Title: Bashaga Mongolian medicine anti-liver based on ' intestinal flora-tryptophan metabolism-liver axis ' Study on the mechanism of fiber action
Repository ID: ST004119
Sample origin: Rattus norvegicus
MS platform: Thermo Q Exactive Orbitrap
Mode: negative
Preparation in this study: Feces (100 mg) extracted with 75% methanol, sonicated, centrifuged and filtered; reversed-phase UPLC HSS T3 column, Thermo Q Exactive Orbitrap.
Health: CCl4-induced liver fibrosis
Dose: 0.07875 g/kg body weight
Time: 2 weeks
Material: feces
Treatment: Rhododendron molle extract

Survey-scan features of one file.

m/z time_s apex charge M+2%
301.104 167 1.6e5 - -
361.126 167 1.6e5 - -
253.039 167 1.5e5 - -
173.092 167 1.5e5 - -
200.056 167 1.5e5 - -
222.044 167 1.4e5 - -
289.141 167 1.4e5 - -
313.141 167 1.4e5 - -
302.136 167 1.3e5 - -
217.017 167 1.3e5 - -
237.007 167 1.3e5 - -
277.039 167 1.2e5 - -
167.037 167 1.2e5 - -
270.110 167 1.1e5 - -
228.099 167 1.1e5 - -
335.092 167 1.1e5 - -
238.072 167 1.0e5 - -
207.033 167 9.9e4 - -
284.125 167 9.9e4 - -
216.051 167 9.8e4 - -
129.018 167 9.7e4 - -
152.034 167 9.6e4 - -
287.125 167 9.4e4 - -
116.034 167 9.1e4 - -
305.081 167 9.0e4 - -
296.081 167 8.9e4 - -
356.084 167 8.7e4 - -
266.078 167 8.5e4 - -
391.136 167 8.5e4 - -
209.012 167 8.4e4 - -
262.093 167 8.3e4 - -
300.120 167 8.3e4 - -
260.078 167 8.1e4 - -
355.125 167 7.8e4 - -
347.146 167 7.6e4 - -
319.097 167 7.3e4 - -
201.051 167 7.2e4 - -
243.098 167 7.1e4 - -
259.094 167 6.8e4 - -
177.076 167 6.6e4 - -
321.076 167 6.5e4 - -
257.078 167 6.1e4 - -
271.130 167 6.1e4 - -
333.131 167 6.0e4 - -
242.114 167 6.0e4 - -
331.151 167 5.9e4 - -
365.066 167 5.8e4 - -
189.040 167 5.6e4 - -
308.045 167 5.6e4 - -
328.151 167 5.6e4 - -
239.023 167 5.5e4 - -
358.035 167 5.5e4 - -
246.062 167 5.4e4 - -
281.114 167 5.1e4 - -
299.136 167 5.0e4 - -
243.135 167 4.9e4 - -
190.071 167 4.9e4 - -
133.049 167 4.8e4 - -
272.125 167 4.8e4 - -
295.130 167 4.4e4 - -
215.067 167 3.8e4 - -
345.130 167 3.8e4 - -
319.115 167 3.6e4 - -
341.146 167 3.2e4 - -
207.087 169 3.9e5 - -
180.066 169 3.4e5 - -
266.090 169 3.3e5 - -
287.982 169 3.0e5 - -
355.100 169 2.9e5 - -
245.114 169 2.6e5 - -
601.162 169 2.1e5 - -
234.008 169 2.1e5 - -
273.073 169 2.0e5 - -
248.023 169 1.9e5 - -
321.029 169 1.9e5 - -
170.045 169 1.9e5 - -
307.049 169 1.8e5 - -
204.087 169 1.7e5 - -
224.092 169 1.6e5 - -
223.028 169 1.5e5 - -
340.151 169 1.4e5 - -
278.034 169 1.4e5 - -
234.098 169 1.4e5 - -
250.039 169 1.4e5 - -
279.018 169 1.4e5 - -
194.082 169 1.3e5 - -
203.056 169 1.3e5 - -
221.012 169 1.2e5 - -
272.078 169 1.2e5 - -
218.067 169 1.1e5 - -
267.055 169 1.1e5 - -
515.125 169 1.1e5 - -
210.088 169 1.1e5 - -
235.028 169 9.7e4 - -
677.177 169 9.6e4 - -
275.078 169 9.5e4 - -
415.172 169 8.6e4 - -
240.099 169 8.5e4 - -
294.066 169 8.2e4 - -
265.039 169 8.0e4 - -
276.055 169 8.0e4 - -
215.103 169 7.9e4 - -
290.034 169 7.2e4 - -
233.066 169 6.9e4 - -
315.120 169 6.8e4 - -
265.119 169 6.5e4 - -
215.056 169 5.4e4 - -
306.120 169 5.0e4 - -
322.060 169 4.9e4 - -
249.007 169 4.6e4 - -
297.146 169 4.3e4 - -
235.082 169 4.3e4 - -
226.119 169 4.0e4 - -
241.119 169 3.5e4 - -
117.018 171 3.1e5 - -
276.018 171 2.7e5 - -
108.044 171 2.4e5 - -
379.107 171 2.3e5 - -
230.067 171 2.1e5 - -
259.130 171 1.8e5 - -
180.052 171 1.8e5 - -
120.044 171 1.1e5 - -
239.059 171 1.1e5 - -
255.099 171 1.0e5 - -
207.077 171 1.0e5 - -
495.168 171 9.9e4 - -
249.098 171 9.7e4 - -
255.135 171 9.5e4 - -
257.114 171 9.3e4 - -
295.049 171 9.2e4 - -
247.082 171 9.1e4 - -
686.324 171 8.8e4 - -
364.126 171 8.1e4 - -
130.050 171 7.9e4 - -
209.048 171 7.8e4 - -
136.039 171 7.6e4 - -
248.114 171 7.0e4 - -
186.040 171 7.0e4 - -
205.071 171 6.7e4 - -
278.125 171 6.5e4 - -
283.130 171 6.3e4 - -
204.033 171 5.6e4 - -
199.072 171 5.4e4 - -
326.136 171 5.0e4 - -
306.065 171 4.9e4 - -
263.023 171 4.7e4 - -
208.061 171 4.7e4 - -
140.034 171 4.7e4 - -
304.050 171 4.7e4 - -
289.104 171 4.4e4 - -
334.060 171 4.2e4 - -
163.060 171 4.2e4 - -
261.098 171 4.1e4 - -
186.076 173 3.2e5 - -
264.968 173 2.6e5 - -
262.039 173 2.6e5 - -
226.035 173 2.4e5 - -
303.120 173 2.4e5 - -
220.028 173 2.4e5 - -
280.962 173 2.2e5 - -
281.971 173 1.5e5 - -
174.076 173 1.4e5 - -
291.055 173 1.4e5 - -
264.055 173 1.3e5 - -
291.996 173 1.2e5 - -
417.097 173 1.2e5 - -
214.072 173 1.2e5 - -
277.086 173 1.1e5 - -
273.109 173 1.1e5 - -
191.092 173 1.1e5 - -
285.109 173 1.0e5 - -
239.036 173 9.7e4 - -
234.044 173 9.2e4 - -
244.082 173 8.4e4 - -
293.034 173 6.7e4 - -
276.109 173 6.2e4 - -
196.061 173 5.7e4 - -
283.049 173 5.6e4 - -
392.120 173 4.8e4 - -
205.017 173 4.4e4 - -
176.046 173 4.2e4 - -
214.017 175 3.8e5 - -
287.089 175 3.5e5 - -
233.012 175 1.9e5 - -
138.019 175 1.7e5 - -
235.118 175 1.2e5 - -
288.055 175 9.4e4 - -
298.060 175 9.4e4 - -
211.072 175 9.3e4 - -
144.029 175 9.2e4 - -
316.151 175 9.0e4 - -
125.034 175 8.5e4 - -
289.086 175 7.9e4 - -
221.049 175 7.7e4 - -
286.003 175 7.5e4 - -
212.056 175 6.4e4 - -
245.067 175 5.6e4 - -
292.050 175 5.5e4 - -
317.135 175 5.1e4 - -
283.086 175 4.1e4 - -
377.091 177 5.6e5 1 -
270.048 177 4.9e5 - -
184.061 177 4.6e5 - -
173.081 177 4.5e5 - -
275.023 177 3.5e5 - -
246.098 177 3.0e5 - -
216.087 177 2.5e5 - -
295.086 177 2.4e5 - -
357.079 177 1.0e5 - -
253.075 177 1.0e5 - -
193.017 177 9.8e4 - -
231.033 177 9.2e4 - -
304.079 177 8.7e4 - -
208.047 177 8.4e4 - -
401.102 177 8.4e4 - -
242.067 177 8.3e4 - -
255.992 177 8.3e4 - -
219.087 177 8.2e4 - -
225.088 177 7.9e4 - -
244.119 177 7.5e4 - -
301.997 177 7.3e4 - -
247.028 177 7.2e4 - -
429.097 177 6.7e4 - -
175.060 177 6.7e4 - -
228.051 177 6.4e4 - -
256.083 177 5.9e4 - -
329.136 177 5.8e4 - -
303.058 177 5.4e4 - -
305.034 177 4.9e4 - -
229.119 177 4.6e4 - -
291.109 177 4.2e4 - -
159.065 177 4.1e4 - -
163.928 177 3.8e4 - -
164.071 179 3.3e5 - -
232.028 179 2.6e5 - -
215.002 179 2.5e5 - -
147.065 179 2.3e5 - -
230.960 179 1.7e5 - -
310.002 179 1.7e5 - -
188.092 179 1.7e5 - -
231.039 179 1.6e5 - -
171.065 179 1.6e5 - -
258.098 179 1.5e5 - -
334.141 179 1.5e5 - -
251.060 179 1.4e5 - -
230.103 179 1.4e5 - -
271.094 179 1.2e5 - -
279.055 179 1.1e5 - -
161.081 179 1.0e5 - -
284.060 179 9.9e4 - -
178.050 179 9.7e4 - -
223.064 179 9.7e4 - -
258.146 179 9.4e4 - -
218.012 179 8.9e4 - -
226.072 179 8.3e4 - -
213.957 179 8.0e4 - -
299.125 179 7.9e4 - -
321.156 179 7.6e4 - -
293.115 179 7.5e4 - -
168.066 179 7.4e4 - -
243.051 179 7.0e4 - -
289.050 179 6.9e4 - -
216.013 179 6.8e4 - -
294.029 179 6.8e4 - -
353.136 179 6.4e4 - -
328.052 179 6.3e4 - -
270.098 179 5.8e4 - -
231.021 179 5.7e4 - -
290.125 179 5.3e4 - -
375.141 179 5.1e4 - -
224.031 179 5.0e4 - -
260.023 179 4.9e4 - -
113.023 179 4.8e4 - -
166.050 179 4.8e4 - -
219.033 179 4.4e4 - -
339.076 179 4.1e4 - -
201.040 179 3.7e4 - -
116.932 179 3.4e4 - -
279.135 179 3.3e4 - -
318.029 181 5.5e5 - -
275.114 181 5.0e5 1 -
305.161 181 3.6e5 1 -
162.019 181 3.5e5 - -
269.114 181 1.9e5 - -
277.129 181 1.8e5 - -
173.045 181 1.4e5 - -
305.070 181 1.3e5 - -
307.176 181 1.2e5 - -
286.092 181 1.1e5 - -
312.120 181 1.0e5 - -
205.108 181 9.3e4 - -
229.083 181 8.9e4 - -
308.081 181 8.7e4 - -
150.055 181 8.1e4 - -
299.081 181 7.7e4 - -
231.135 181 7.6e4 - -
314.125 181 7.5e4 - -
341.135 181 6.5e4 - -
244.130 181 6.2e4 - -
255.054 181 6.2e4 - -
333.029 181 6.0e4 - -
213.088 181 5.5e4 - -
297.109 181 5.3e4 - -
365.091 181 5.0e4 - -
364.152 181 5.0e4 - -
216.033 181 4.5e4 - -
143.034 181 4.4e4 - -
231.087 184 5.3e5 - -
273.098 184 2.1e5 - -
253.119 184 2.0e5 - -
273.135 184 1.9e5 - -
187.108 184 1.4e5 - -
200.092 184 1.4e5 - -
201.124 184 1.2e5 - -
321.065 184 8.6e4 - -
237.044 184 8.5e4 - -
333.076 184 8.4e4 - -
263.150 184 8.0e4 - -
230.012 184 7.5e4 - -
202.108 184 7.4e4 - -
158.081 184 7.2e4 - -
263.078 184 6.8e4 - -
289.039 184 6.8e4 - -
227.140 184 6.6e4 - -
312.193 184 6.4e4 - -
217.071 184 6.1e4 - -
212.043 184 5.8e4 - -
363.076 184 5.1e4 - -
369.131 184 4.3e4 - -
358.198 184 4.1e4 - -
169.050 184 4.0e4 - -
399.087 184 3.8e4 - -
331.013 184 3.8e4 - -
269.151 186 5.4e5 - -
219.123 186 3.6e5 - -
176.035 186 2.2e5 - -
361.096 186 2.1e5 - -
193.098 186 1.8e5 - -
214.108 186 1.6e5 - -
187.097 186 1.5e5 - -
293.070 186 1.3e5 - -
293.151 186 1.0e5 - -
317.034 186 1.0e5 - -
443.229 186 9.6e4 - -
319.140 186 9.0e4 - -
191.038 186 7.8e4 - -
249.044 186 7.7e4 - -
317.125 186 6.9e4 - -
333.065 186 5.9e4 - -
229.017 186 5.6e4 - -
344.100 186 4.9e4 - -
367.107 186 4.8e4 - -
287.060 186 4.7e4 - -
265.148 186 4.6e4 - -
236.056 186 4.5e4 - -
312.109 186 3.5e4 - -
341.172 186 3.3e4 - -
263.060 188 3.6e5 - -
146.965 188 3.4e5 - -
205.061 188 2.2e5 - -
301.094 188 2.2e5 - -
311.125 188 1.8e5 - -
201.022 188 1.7e5 - -
259.130 188 1.6e5 - -
397.223 188 1.5e5 - -
269.078 188 1.3e5 - -
229.155 188 1.2e5 - -
229.071 188 1.1e5 - -
247.119 188 1.1e5 - -
234.040 188 9.9e4 - -
284.114 188 9.8e4 - -
395.171 188 9.6e4 - -
393.121 188 8.7e4 - -
215.049 188 7.5e4 - -
319.050 188 7.2e4 - -
240.051 188 6.2e4 - -
228.087 188 6.1e4 - -
189.857 188 5.3e4 - -
224.056 188 5.2e4 - -
290.071 188 4.9e4 - -
221.093 188 4.7e4 - -
242.103 188 4.2e4 - -
212.092 188 4.1e4 - -
124.039 190 1.9e5 - -
228.033 190 1.5e5 - -
297.066 190 1.4e5 - -
366.130 190 1.2e5 - -
254.067 190 1.2e5 - -
198.077 190 1.1e5 - -
179.034 190 9.8e4 - -
230.031 190 8.7e4 - -
283.094 190 8.2e4 - -
259.028 190 7.3e4 - -
210.040 190 7.1e4 - -
309.146 190 5.4e4 - -
246.044 190 5.1e4 - -
208.936 190 5.0e4 - -
252.916 190 3.9e4 - -
337.141 190 3.3e4 - -
383.092 192 4.3e5 1 -
